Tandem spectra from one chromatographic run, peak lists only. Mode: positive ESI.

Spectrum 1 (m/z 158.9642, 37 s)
'76.928' '86', '99.980' '108', '115.123' '67', '117.990' '999', '128.951' '147', '135.946' '104', '136.001' '682', '141.007' '64', '146.961' '109', '153.956' '59'

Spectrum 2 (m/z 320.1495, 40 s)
'110.060' '5', '216.085' '5', '274.145' '5', '276.127' '14', '276.168' '12', '288.106' '9', '302.107' '11', '302.145' '44', '303.134' '13', '320.151' '999'

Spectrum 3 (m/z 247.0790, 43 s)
'84.045' '13', '98.984' '26', '126.056' '12', '128.072' '20', '159.117' '15', '201.140' '18', '203.082' '15', '229.063' '13', '229.119' '16', '247.079' '999'

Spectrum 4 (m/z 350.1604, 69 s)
'286.106' '9', '304.125' '12', '305.113' '14', '306.138' '11', '315.104' '9', '332.118' '46', '332.157' '27', '333.108' '31', '333.144' '9', '350.162' '999'

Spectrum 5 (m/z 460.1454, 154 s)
'114.091' '563', '333.097' '444', '361.090' '549', '361.129' '343', '379.103' '642', '389.086' '304', '397.112' '370', '407.097' '613', '407.135' '499', '425.104' '999'

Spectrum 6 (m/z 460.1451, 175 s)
'333.097' '455', '343.118' '350', '361.090' '521', '361.129' '459', '379.100' '713', '379.139' '325', '397.110' '374', '407.090' '802', '407.136' '448', '425.103' '999'

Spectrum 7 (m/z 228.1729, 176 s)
'83.086' '45', '84.089' '42', '100.112' '999', '101.115' '899', '210.168' '595'

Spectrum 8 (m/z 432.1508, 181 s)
'305.102' '461', '333.097' '634', '337.092' '389', '351.107' '781', '361.090' '439', '369.118' '529', '379.102' '999', '379.140' '543', '397.111' '936', '432.157' '550'

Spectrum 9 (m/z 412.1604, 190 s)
'313.107' '418', '331.118' '612', '349.132' '362', '359.114' '613', '377.086' '291', '377.125' '999', '394.114' '267', '394.155' '360', '395.136' '787', '412.155' '593'

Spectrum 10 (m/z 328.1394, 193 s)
'205.086' '342', '247.096' '581', '265.106' '511', '275.127' '316', '292.120' '310', '293.103' '978', '293.139' '419', '310.092' '360', '310.129' '737', '311.114' '999'

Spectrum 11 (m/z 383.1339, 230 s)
'189.091' '590', '227.107' '548', '273.112' '870', '301.107' '603', '319.119' '885', '347.111' '777', '347.147' '553', '365.125' '999', '366.115' '573', '383.138' '900'

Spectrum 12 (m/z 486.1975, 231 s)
'359.113' '660', '387.147' '682', '405.109' '804', '405.156' '528', '415.139' '639', '423.122' '550', '433.107' '546', '433.158' '999', '451.109' '902', '451.164' '753'

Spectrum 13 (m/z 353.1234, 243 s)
'215.107' '573', '243.101' '516', '289.108' '768', '289.144' '551', '307.122' '518', '317.102' '538', '335.116' '792', '335.154' '773', '336.146' '805', '353.128' '999'

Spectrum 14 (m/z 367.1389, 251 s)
'201.091' '513', '215.107' '578', '243.101' '615', '257.116' '610', '285.112' '493', '303.123' '868', '321.136' '547', '331.118' '725', '335.122' '521', '349.129' '999'

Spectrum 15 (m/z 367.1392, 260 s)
'201.091' '457', '215.107' '577', '229.122' '446', '243.101' '501', '257.117' '512', '303.123' '753', '331.118' '531', '335.122' '590', '349.129' '897', '367.144' '999'

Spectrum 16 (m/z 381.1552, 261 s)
'229.122' '504', '243.102' '542', '257.116' '632', '271.133' '469', '299.127' '522', '317.139' '683', '335.148' '455', '345.134' '552', '349.142' '997', '363.148' '999'

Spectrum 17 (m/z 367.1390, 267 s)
'215.107' '636', '243.101' '544', '257.117' '651', '275.128' '605', '285.112' '695', '303.123' '882', '321.135' '732', '331.118' '670', '349.131' '978', '367.143' '999'

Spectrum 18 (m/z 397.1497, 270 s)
'227.107' '692', '273.112' '965', '301.107' '801', '315.122' '805', '319.118' '727', '333.134' '979', '361.129' '917', '379.137' '999', '380.135' '779', '397.146' '966'

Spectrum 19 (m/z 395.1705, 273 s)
'257.116' '643', '271.096' '590', '271.133' '629', '285.113' '605', '313.143' '644', '331.119' '825', '349.129' '633', '359.151' '706', '377.125' '634', '377.168' '999'

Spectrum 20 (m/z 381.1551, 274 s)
'215.107' '489', '257.117' '705', '271.133' '506', '285.112' '555', '299.127' '626', '303.124' '541', '317.139' '663', '345.134' '656', '349.137' '474', '363.146' '999'

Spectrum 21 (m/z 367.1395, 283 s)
'215.107' '615', '243.102' '620', '257.117' '619', '261.113' '619', '289.107' '609', '303.123' '967', '321.134' '617', '331.118' '636', '349.129' '906', '367.134' '999'

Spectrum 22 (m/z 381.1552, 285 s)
'229.122' '600', '243.102' '539', '257.117' '641', '271.133' '561', '285.112' '534', '299.127' '661', '317.139' '999', '345.134' '609', '363.145' '945', '381.158' '950'

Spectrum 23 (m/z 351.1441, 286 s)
'199.112' '367', '227.107' '437', '245.116' '383', '259.133' '395', '273.113' '380', '287.128' '605', '305.139' '490', '315.123' '514', '333.135' '803', '351.148' '999'

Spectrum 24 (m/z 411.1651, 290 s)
'273.112' '725', '287.128' '727', '315.123' '869', '329.139' '776', '347.149' '841', '375.144' '678', '376.143' '731', '393.156' '999', '394.155' '797', '411.170' '742'

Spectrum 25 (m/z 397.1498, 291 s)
'227.107' '753', '273.112' '954', '287.128' '859', '301.107' '756', '315.122' '833', '333.134' '999', '361.125' '980', '379.134' '979', '380.132' '753', '397.146' '761'

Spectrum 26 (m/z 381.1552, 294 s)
'229.122' '503', '243.101' '518', '257.117' '720', '271.133' '499', '299.128' '637', '303.123' '601', '317.139' '942', '345.134' '714', '363.146' '999', '381.158' '958'

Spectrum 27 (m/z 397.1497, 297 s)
'227.107' '691', '273.112' '891', '287.128' '854', '301.107' '768', '319.118' '729', '333.134' '999', '361.125' '879', '379.136' '992', '380.133' '725', '397.146' '804'

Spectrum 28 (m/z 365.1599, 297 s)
'241.122' '435', '283.133' '400', '287.128' '473', '301.143' '803', '305.145' '421', '319.155' '610', '329.138' '558', '333.143' '566', '347.151' '914', '365.164' '999'

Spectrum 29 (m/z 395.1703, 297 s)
'215.107' '668', '257.117' '722', '271.132' '573', '299.128' '633', '313.143' '662', '317.139' '595', '331.154' '747', '359.150' '999', '377.115' '560', '377.164' '996'

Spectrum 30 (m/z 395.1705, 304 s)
'215.106' '611', '229.122' '615', '257.118' '673', '271.133' '833', '313.143' '739', '331.117' '633', '331.155' '798', '359.150' '863', '377.163' '999', '395.174' '901'

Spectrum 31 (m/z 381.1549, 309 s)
'229.123' '545', '257.117' '746', '271.133' '569', '275.128' '649', '299.128' '634', '303.123' '629', '317.139' '999', '345.134' '755', '363.145' '899', '381.157' '823'

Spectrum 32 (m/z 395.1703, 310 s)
'257.117' '685', '271.133' '809', '285.148' '566', '299.127' '590', '313.143' '775', '331.154' '897', '359.149' '819', '377.162' '999', '378.158' '761', '395.173' '833'

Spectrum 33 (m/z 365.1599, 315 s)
'227.107' '534', '241.123' '545', '259.133' '549', '283.133' '483', '287.128' '652', '301.143' '839', '319.154' '548', '329.139' '584', '347.151' '964', '365.162' '999'

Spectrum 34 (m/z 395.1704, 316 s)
'257.117' '589', '271.133' '747', '285.148' '541', '299.128' '715', '313.143' '694', '317.139' '558', '331.154' '999', '359.150' '825', '377.162' '953', '395.174' '806'

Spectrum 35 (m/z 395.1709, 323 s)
'182.082' '548', '243.102' '555', '271.133' '666', '299.128' '701', '313.143' '669', '317.139' '580', '331.155' '802', '359.149' '721', '377.161' '999', '395.174' '875'

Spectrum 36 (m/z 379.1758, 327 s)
'241.122' '445', '255.138' '563', '301.144' '551', '315.123' '527', '315.159' '640', '333.134' '536', '343.155' '656', '361.128' '673', '361.166' '732', '379.180' '999'

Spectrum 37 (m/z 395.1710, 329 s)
'257.117' '651', '271.133' '682', '285.148' '633', '299.128' '649', '313.143' '586', '317.139' '692', '331.154' '967', '359.150' '776', '377.161' '999', '395.173' '797'

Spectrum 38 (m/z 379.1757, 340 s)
'255.138' '581', '297.148' '542', '301.144' '557', '315.123' '556', '315.159' '804', '333.170' '549', '343.154' '588', '361.127' '578', '361.166' '930', '379.178' '999'

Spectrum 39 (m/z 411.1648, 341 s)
'227.107' '763', '241.123' '785', '269.117' '893', '287.128' '926', '315.122' '855', '333.134' '921', '376.142' '859', '393.151' '999', '394.152' '916', '411.168' '768'

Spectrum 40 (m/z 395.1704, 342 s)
'271.133' '777', '285.148' '661', '299.128' '682', '303.123' '546', '313.143' '670', '317.139' '757', '331.154' '901', '359.150' '840', '377.160' '999', '395.173' '800'

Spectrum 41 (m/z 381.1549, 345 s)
'215.107' '666', '257.117' '692', '285.112' '674', '299.128' '999', '303.122' '819', '317.138' '944', '335.149' '842', '363.144' '930', '363.182' '630', '381.152' '805'

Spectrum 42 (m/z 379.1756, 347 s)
'227.107' '548', '255.138' '667', '283.133' '537', '297.148' '645', '301.144' '608', '315.159' '871', '343.154' '754', '361.128' '552', '361.166' '964', '379.178' '999'

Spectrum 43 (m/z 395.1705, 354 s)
'257.117' '584', '271.133' '676', '285.148' '678', '299.128' '789', '313.143' '656', '317.138' '719', '331.154' '820', '359.150' '671', '377.160' '955', '395.173' '999'

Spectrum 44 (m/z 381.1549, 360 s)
'215.107' '679', '229.123' '577', '257.118' '683', '271.133' '590', '285.112' '615', '303.122' '795', '317.138' '709', '363.143' '800', '363.182' '624', '381.150' '999'

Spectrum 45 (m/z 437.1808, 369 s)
'271.133' '778', '295.133' '849', '313.143' '905', '327.159' '750', '341.138' '865', '355.154' '768', '359.150' '999', '373.165' '909', '391.177' '730', '419.164' '948'

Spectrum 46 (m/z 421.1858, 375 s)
'227.108' '625', '241.122' '685', '297.148' '935', '311.164' '714', '325.144' '693', '343.155' '902', '357.170' '968', '375.183' '734', '385.164' '999', '403.177' '924'

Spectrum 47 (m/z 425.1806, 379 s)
'173.096' '895', '287.128' '726', '301.143' '761', '315.121' '722', '329.138' '861', '347.150' '746', '390.158' '793', '407.169' '910', '408.169' '869', '425.184' '999'

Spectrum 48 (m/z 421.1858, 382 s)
'117.055' '596', '255.138' '616', '279.138' '594', '283.133' '785', '297.148' '738', '315.158' '575', '343.155' '669', '357.170' '999', '385.163' '704', '403.178' '973'

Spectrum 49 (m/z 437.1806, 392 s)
'107.086' '232', '109.065' '220', '119.085' '212', '285.148' '256', '299.128' '222', '313.143' '284', '341.138' '231', '373.165' '227', '419.163' '220', '437.186' '999'

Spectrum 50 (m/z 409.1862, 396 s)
'229.123' '521', '253.123' '454', '267.138' '448', '285.148' '595', '313.143' '672', '331.154' '601', '345.170' '581', '359.149' '484', '373.163' '620', '391.175' '999'

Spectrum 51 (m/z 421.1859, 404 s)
'283.133' '548', '297.149' '586', '315.158' '441', '325.143' '551', '343.155' '546', '357.169' '616', '371.149' '436', '375.180' '483', '385.160' '512', '403.173' '999'

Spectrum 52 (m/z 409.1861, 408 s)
'211.112' '658', '257.116' '668', '271.133' '616', '285.148' '854', '313.143' '916', '327.159' '702', '331.154' '949', '345.170' '638', '359.149' '621', '391.175' '999'

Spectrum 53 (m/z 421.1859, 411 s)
'241.123' '266', '255.138' '275', '297.149' '279', '343.154' '383', '357.169' '377', '371.145' '270', '385.162' '264', '389.163' '290', '403.172' '397', '421.192' '999'

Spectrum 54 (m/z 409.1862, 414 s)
'253.124' '630', '267.137' '645', '271.133' '999', '285.149' '843', '313.144' '881', '327.159' '619', '331.154' '830', '345.171' '671', '373.162' '808', '391.173' '918'

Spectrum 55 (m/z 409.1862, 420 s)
'173.096' '563', '243.138' '575', '271.133' '665', '285.148' '657', '299.128' '663', '313.143' '790', '317.138' '566', '331.154' '999', '345.169' '603', '391.174' '801'

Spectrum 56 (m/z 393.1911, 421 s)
'157.101' '565', '255.138' '629', '269.155' '557', '297.148' '590', '311.164' '780', '315.159' '793', '329.174' '838', '333.170' '585', '357.170' '599', '375.183' '999'

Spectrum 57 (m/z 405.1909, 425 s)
'267.138' '534', '285.149' '443', '299.164' '500', '309.148' '440', '327.159' '693', '341.174' '576', '345.170' '456', '359.188' '458', '369.169' '419', '387.179' '999'

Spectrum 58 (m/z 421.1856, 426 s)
'255.138' '329', '297.148' '310', '311.164' '257', '325.143' '257', '329.137' '248', '343.154' '312', '361.163' '293', '389.159' '280', '403.170' '385', '421.190' '999'

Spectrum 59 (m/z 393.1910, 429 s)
'255.138' '612', '269.154' '758', '287.164' '670', '297.148' '607', '315.159' '885', '329.175' '719', '343.154' '592', '361.166' '599', '375.181' '971', '393.196' '999'

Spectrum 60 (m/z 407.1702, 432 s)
'269.154' '216', '283.133' '203', '329.138' '291', '329.175' '236', '343.190' '233', '347.149' '225', '361.164' '243', '389.159' '220', '389.202' '293', '407.166' '999'

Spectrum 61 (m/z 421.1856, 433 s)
'159.080' '198', '241.122' '196', '269.153' '213', '297.148' '259', '311.164' '201', '343.154' '254', '357.170' '249', '403.169' '281', '403.213' '197', '421.189' '999'

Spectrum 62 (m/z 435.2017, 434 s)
'107.086' '308', '119.085' '298', '311.163' '293', '339.161' '412', '357.170' '384', '371.186' '272', '385.165' '324', '399.180' '275', '417.189' '468', '435.204' '999'

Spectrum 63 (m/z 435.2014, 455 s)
'107.086' '596', '109.065' '666', '187.112' '668', '297.148' '633', '311.163' '685', '325.142' '599', '339.159' '646', '371.184' '716', '403.175' '585', '417.189' '999'

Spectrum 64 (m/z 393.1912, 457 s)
'255.138' '491', '269.154' '431', '297.148' '546', '301.143' '387', '315.158' '584', '333.167' '347', '357.170' '348', '361.167' '369', '375.179' '649', '393.195' '999'

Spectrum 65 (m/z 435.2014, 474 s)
'121.101' '754', '157.101' '695', '297.147' '748', '315.159' '689', '331.190' '774', '339.160' '780', '357.170' '999', '371.185' '696', '403.175' '869', '417.188' '860'

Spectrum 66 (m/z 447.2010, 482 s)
'107.085' '79', '145.101' '134', '157.102' '77', '295.133' '139', '309.184' '77', '341.175' '137', '415.172' '72', '429.184' '74', '429.232' '75', '447.205' '999'

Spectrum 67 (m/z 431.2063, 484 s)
'119.086' '418', '123.080' '422', '133.101' '365', '147.081' '691', '171.117' '440', '173.096' '388', '173.133' '482', '293.152' '414', '385.200' '431', '413.195' '999'

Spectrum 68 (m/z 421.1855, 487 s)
'171.117' '190', '173.096' '190', '241.122' '167', '283.134' '174', '297.148' '168', '343.192' '186', '385.201' '185', '389.157' '173', '403.214' '198', '421.183' '999'

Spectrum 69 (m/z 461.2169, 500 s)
'95.086' '423', '107.086' '999', '133.101' '424', '157.101' '447', '161.096' '565', '175.112' '411', '183.116' '386', '295.133' '478', '397.238' '415', '443.202' '418'

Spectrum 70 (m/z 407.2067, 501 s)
'135.081' '815', '157.102' '755', '183.118' '793', '269.153' '851', '283.169' '797', '311.162' '859', '329.174' '951', '357.170' '958', '375.181' '901', '389.196' '999'

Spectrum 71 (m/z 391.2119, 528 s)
'149.023' '999', '157.101' '140', '167.034' '132', '313.143' '123', '313.178' '102', '327.195' '79', '355.193' '101', '359.148' '130', '373.202' '248', '391.216' '771'

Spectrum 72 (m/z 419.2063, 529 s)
'123.081' '107', '131.085' '87', '157.101' '96', '159.116' '125', '171.117' '107', '173.097' '99', '369.168' '124', '387.180' '206', '401.194' '188', '419.211' '999'

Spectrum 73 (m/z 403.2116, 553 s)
'121.101' '309', '133.101' '309', '159.117' '287', '185.096' '294', '237.128' '304', '283.169' '304', '325.181' '740', '343.191' '309', '357.207' '310', '385.201' '999'

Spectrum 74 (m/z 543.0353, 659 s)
'237.091' '999', '294.103' '149', '307.148' '555', '322.171' '307', '405.050' '333', '407.047' '506', '433.116' '141', '461.111' '411', '463.108' '413', '543.035' '945'

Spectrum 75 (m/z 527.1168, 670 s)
'198.994' '251', '321.164' '257', '335.179' '456', '350.204' '361', '409.218' '273', '433.079' '250', '435.078' '847', '463.147' '243', '489.146' '246', '491.142' '999'

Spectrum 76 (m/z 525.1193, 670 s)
'196.996' '317', '273.027' '290', '321.163' '213', '335.179' '230', '350.204' '244', '353.154' '78', '409.217' '241', '433.080' '919', '461.146' '301', '489.143' '999'

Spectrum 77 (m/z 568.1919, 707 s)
'91.057' '382', '167.055' '194', '223.064' '279', '225.043' '185', '237.079' '754', '285.009' '331', '299.061' '999', '355.070' '643', '359.028' '107', '371.101' '202'

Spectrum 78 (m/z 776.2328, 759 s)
'91.057' '742', '167.056' '250', '223.064' '303', '225.043' '263', '285.010' '641', '299.061' '900', '355.070' '999', '359.029' '619', '371.101' '256', '429.089' '244'

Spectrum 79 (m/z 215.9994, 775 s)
'87.977' '999', '134.071' '44', '151.940' '32', '173.989' '685', '174.102' '46', '175.098' '36', '176.106' '36', '199.098' '27'

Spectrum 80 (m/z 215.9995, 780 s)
'87.977' '999', '173.989' '597'

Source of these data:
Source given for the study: environmental samples
Mass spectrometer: Q Exactive
Study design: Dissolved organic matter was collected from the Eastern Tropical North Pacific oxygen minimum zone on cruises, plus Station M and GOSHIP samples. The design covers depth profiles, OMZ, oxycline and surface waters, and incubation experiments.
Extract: solid phase extraction (PPL), methanol
Material: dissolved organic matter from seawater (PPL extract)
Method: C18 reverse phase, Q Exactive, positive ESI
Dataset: Lab ETNP 2017 and 2018
